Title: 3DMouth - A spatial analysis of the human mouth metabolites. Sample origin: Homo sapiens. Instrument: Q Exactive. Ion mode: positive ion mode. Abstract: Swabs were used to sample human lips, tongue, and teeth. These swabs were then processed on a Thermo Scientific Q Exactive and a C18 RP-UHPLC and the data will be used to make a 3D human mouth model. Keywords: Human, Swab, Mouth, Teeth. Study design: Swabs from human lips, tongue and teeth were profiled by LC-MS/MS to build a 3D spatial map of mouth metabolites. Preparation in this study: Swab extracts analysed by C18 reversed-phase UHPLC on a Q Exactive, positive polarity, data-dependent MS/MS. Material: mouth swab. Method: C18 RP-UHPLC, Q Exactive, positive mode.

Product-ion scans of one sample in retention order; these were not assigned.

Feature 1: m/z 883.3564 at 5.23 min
883.3566;100, 155.0700;78, 219.0761;29, 217.1067;27, 173.0807;25, 111.0442;14, 433.2060;11, 389.1799;10, 261.1326;6, 83.0496;5, 605.2773;4, 281.1128;4, 435.1760;3, 127.0751;3

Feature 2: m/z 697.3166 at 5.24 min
155.0701;100, 173.0807;56, 217.1068;52, 219.0761;41, 111.0443;32, 417.2112;15, 129.0547;13, 247.1075;12, 433.2059;11, 156.0734;9, 83.0497;8, 193.0605;8, 649.3047;8, 261.1327;7

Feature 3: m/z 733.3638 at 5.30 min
155.0701;100, 173.0808;31, 217.1068;28, 111.0443;25, 149.0960;25, 251.0798;11, 156.0757;10, 83.0497;8, 102.0916;7, 121.1013;7, 289.0367;6, 239.1273;6, 273.0645;6, 433.2061;6

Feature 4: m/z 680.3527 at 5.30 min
155.0701;100, 173.0807;64, 633.3110;45, 217.1068;40, 111.0443;26, 634.3147;20, 129.0546;13, 389.1800;10, 156.0735;10, 433.2067;9, 83.0497;7, 103.0756;7, 174.0841;6, 101.0601;6

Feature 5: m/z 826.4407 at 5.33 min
155.0701;100, 173.0807;60, 217.1069;27, 111.0443;25, 89.0601;14, 129.0547;11, 261.1328;10, 156.0758;9, 101.0601;8, 809.4164;7, 389.1807;7, 227.1273;7, 83.0497;7, 174.0843;7

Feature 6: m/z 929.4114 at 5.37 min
155.0700;100, 219.0761;46, 217.1067;35, 173.0807;30, 111.0442;20, 433.2061;15, 156.0734;9, 261.1328;7, 83.0496;7, 281.1126;6, 325.1387;6, 649.3054;5, 389.1799;5, 220.0794;5

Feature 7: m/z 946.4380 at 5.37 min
155.0700;100, 219.0760;49, 217.1067;41, 173.0807;31, 433.2061;21, 111.0442;19, 261.1327;10, 649.3055;8, 156.0733;8, 281.1125;8, 389.1797;7, 325.1387;6, 435.1740;6, 220.0795;6

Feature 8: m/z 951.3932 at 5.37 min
951.3929;100, 907.4009;2, 155.0702;2, 908.4058;1, 219.0796;1, 777.3695;1, 217.1105;1, 173.0835;1, 111.0453;1, 759.3474;1

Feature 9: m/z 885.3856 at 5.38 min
155.0700;100, 219.0760;48, 217.1067;41, 173.0807;36, 111.0442;18, 433.2063;13, 389.1798;13, 261.1327;11, 156.0733;8, 325.1388;7, 281.1126;7, 435.1742;7, 83.0496;6, 605.2794;6

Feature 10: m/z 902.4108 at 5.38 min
155.0700;100, 219.0760;48, 217.1067;38, 173.0807;35, 111.0442;16, 433.2061;13, 389.1799;12, 261.1327;11, 156.0733;9, 325.1388;7, 281.1126;7, 605.2797;7, 83.0496;6, 220.0793;6

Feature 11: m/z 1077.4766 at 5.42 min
155.0701;100, 219.0761;33, 217.1067;31, 259.1073;31, 149.0708;29, 173.0807;28, 193.0969;25, 111.0442;23, 365.1699;16, 433.2061;10, 213.1018;9, 175.0866;8, 156.0734;8, 175.0502;7

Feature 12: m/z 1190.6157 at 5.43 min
155.0700;100, 173.0807;32, 217.1067;24, 111.0442;18, 89.0601;12, 261.1328;8, 156.0733;8, 137.0596;7, 83.0496;7, 133.0858;5, 199.0962;5, 433.2061;5, 389.1798;5, 129.0546;5

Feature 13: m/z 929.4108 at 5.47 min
155.0702;100, 217.1069;34, 219.0762;34, 173.0808;29, 111.0443;21, 433.2064;16, 156.0735;12, 261.1329;8, 83.0496;6, 389.1802;6, 649.3057;6, 129.0547;5, 325.1393;5, 281.1130;5

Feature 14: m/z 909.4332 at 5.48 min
155.0701;100, 173.0807;24, 217.1068;23, 111.0443;17, 156.0734;8, 83.0496;7, 433.2062;6, 261.1329;6, 389.1800;5, 127.0754;5, 129.0546;4, 199.0963;3, 909.4306;3, 218.1101;3

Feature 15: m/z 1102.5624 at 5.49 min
155.0701;100, 173.0807;31, 217.1068;24, 111.0443;17, 89.0601;8, 156.0734;8, 83.0496;7, 261.1329;7, 433.2062;6, 389.1800;6, 137.0596;6, 127.0754;5, 199.0963;5, 129.0546;5

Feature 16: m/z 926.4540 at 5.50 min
155.0701;100, 173.0807;24, 217.1068;22, 111.0443;15, 156.0734;9, 909.4315;8, 83.0497;6, 433.2065;6, 261.1328;5, 389.1801;5, 129.0546;5, 127.0754;4, 910.4342;4, 199.0963;3

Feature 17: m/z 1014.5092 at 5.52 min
155.0702;100, 173.0808;30, 217.1069;23, 111.0443;17, 156.0734;9, 83.0497;7, 389.1800;6, 433.2070;6, 89.0602;5, 261.1328;5, 129.0547;5, 199.0964;4, 127.0770;4, 997.4880;4

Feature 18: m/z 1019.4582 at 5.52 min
1019.4655;100, 200.2371;69, 155.0701;11, 173.0831;5, 217.1101;4, 201.2436;4, 111.0454;3, 233.0964;3, 219.0779;2, 116.1445;1, 339.1587;1

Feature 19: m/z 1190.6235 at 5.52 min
155.0701;100, 173.0807;27, 217.1068;25, 123.0805;14, 111.0443;14, 865.4054;12, 271.1436;7, 433.2060;7, 149.0708;6, 83.0497;6, 389.1804;6, 156.0734;5, 261.1328;5, 89.0602;5

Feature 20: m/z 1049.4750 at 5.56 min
155.0701;100, 111.0443;36, 173.0807;35, 217.1069;31, 129.0546;12, 229.1069;10, 83.0496;9, 433.2067;9, 156.0758;7, 389.1805;6, 101.0612;5, 1049.4769;5, 127.0755;4, 175.0749;4

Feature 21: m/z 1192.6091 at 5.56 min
155.0701;100, 217.1068;25, 173.0807;22, 123.0805;22, 865.4034;15, 111.0442;14, 271.1435;12, 156.0735;12, 866.4076;11, 149.0728;11, 433.2070;7, 389.1799;7, 83.0496;6, 327.2067;6

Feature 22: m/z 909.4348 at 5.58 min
155.0701;100, 173.0808;25, 217.1068;24, 111.0443;17, 433.2065;9, 156.0734;9, 83.0497;7, 261.1328;5, 389.1802;5, 129.0546;5, 127.0753;5, 199.0963;5, 865.4037;3, 137.0596;3

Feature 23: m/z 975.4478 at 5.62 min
975.4389;100, 155.0700;21, 173.0810;7, 217.1101;5, 123.0807;4, 111.0443;4, 649.3149;3, 149.0727;3, 271.1475;2, 83.0502;2, 433.2141;1, 261.1364;1, 558.2228;1, 650.3157;1

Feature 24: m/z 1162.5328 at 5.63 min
155.0701;100, 219.0761;34, 217.1068;32, 173.0807;25, 111.0442;16, 433.2063;13, 156.0735;8, 261.1329;7, 649.3050;6, 83.0496;6, 389.1798;5, 220.0795;5, 129.0547;4, 435.1743;4

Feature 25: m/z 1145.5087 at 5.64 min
155.0701;100, 219.0762;34, 217.1068;29, 173.0807;27, 111.0443;17, 433.2064;11, 83.0497;7, 156.0734;7, 261.1328;7, 389.1802;5, 129.0546;4, 649.3058;4, 127.0754;4, 220.0793;4

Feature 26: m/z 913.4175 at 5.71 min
155.0701;100, 173.0807;48, 217.1068;45, 219.0762;40, 111.0442;27, 433.2064;12, 129.0546;11, 156.0757;9, 83.0497;8, 417.2127;8, 389.1804;8, 261.1333;6, 247.1079;6, 281.1124;6

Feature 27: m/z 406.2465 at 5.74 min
155.0701;100, 129.0910;54, 345.1903;46, 389.1800;19, 217.1069;13, 346.1937;11, 156.0734;10, 173.0807;8, 111.0442;6, 85.0653;5, 390.1836;4, 83.0496;4, 127.0754;4, 130.0943;4

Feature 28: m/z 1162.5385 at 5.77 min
155.0701;100, 219.0762;39, 217.1068;31, 173.0808;25, 111.0443;18, 433.2064;13, 156.0735;7, 261.1328;7, 83.0497;6, 649.3053;6, 389.1799;5, 325.1388;5, 281.1128;5, 129.0546;5

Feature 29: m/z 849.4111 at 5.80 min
155.0700;100, 173.0807;42, 111.0442;29, 217.1067;24, 83.0496;9, 156.0733;9, 389.1799;8, 129.0546;7, 101.0600;6, 127.0753;5, 227.1274;4, 433.2061;4, 849.4105;4, 174.0839;4

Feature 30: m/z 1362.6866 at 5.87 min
155.0701;100, 173.0807;30, 217.1067;25, 111.0442;17, 89.0601;8, 83.0496;8, 156.0734;7, 261.1328;6, 433.2064;6, 389.1801;5, 137.0596;5, 199.0962;5, 129.0546;5, 127.0754;5
